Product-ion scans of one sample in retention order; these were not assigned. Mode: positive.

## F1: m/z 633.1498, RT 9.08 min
633.1498,100 / 357.0649,2 / 283.2591,2 / 356.0650,2 / 223.0652,2 / 355.0653,2 / 268.9977,1

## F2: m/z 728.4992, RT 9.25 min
728.4974,100 / 337.1001,4

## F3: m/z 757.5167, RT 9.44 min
757.5187,100 / 184.0723,3 / 184.8863,3 / 284.8138,3 / 90.9734,3

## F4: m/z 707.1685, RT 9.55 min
707.1689,100

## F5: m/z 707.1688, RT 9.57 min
707.1673,100 / 356.0677,2 / 357.0641,2 / 355.0692,1 / 281.0495,1 / 431.0889,1 / 224.0612,1 / 341.0133,1 / 361.0279,1 / 283.0511,1 / 285.0081,1 / 223.0630,1 / 225.0404,1 / 358.0747,1

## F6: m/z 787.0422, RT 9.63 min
787.0410,100 / 184.0714,12 / 284.8113,10 / 190.9004,4 / 785.5371,4 / 223.0979,3

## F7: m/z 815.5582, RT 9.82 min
815.5586,100 / 184.0725,13 / 190.8965,7 / 117.9579,5

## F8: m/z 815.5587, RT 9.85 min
815.5609,100 / 184.0721,6 / 813.5652,2

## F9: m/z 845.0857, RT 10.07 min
845.0837,100 / 843.5757,7 / 184.0729,2 / 783.2047,2

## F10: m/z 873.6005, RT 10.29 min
873.6022,100 / 190.8987,6 / 284.8072,4

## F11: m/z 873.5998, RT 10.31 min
873.6029,100 / 190.8986,4

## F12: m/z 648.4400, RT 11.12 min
648.4435,100 / 189.0068,3

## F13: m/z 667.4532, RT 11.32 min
667.4537,100 / 311.2924,3 / 129.9850,3

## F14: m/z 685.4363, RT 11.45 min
685.4367,100

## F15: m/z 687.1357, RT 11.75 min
687.1346,100 / 685.4384,9 / 226.9501,4 / 216.9218,4 / 90.9742,2 / 158.9621,2 / 134.9999,1 / 683.5552,1

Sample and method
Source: Homo sapiens
Instrument: maXis
Preparation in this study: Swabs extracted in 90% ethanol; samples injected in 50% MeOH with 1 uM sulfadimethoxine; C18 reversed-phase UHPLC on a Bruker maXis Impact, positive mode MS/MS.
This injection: clinical group: pregnant; treatment: after probiotic supplement; material: vaginal swab; method: C18 RP-UHPLC, positive, Bruker maXis Impact
Study: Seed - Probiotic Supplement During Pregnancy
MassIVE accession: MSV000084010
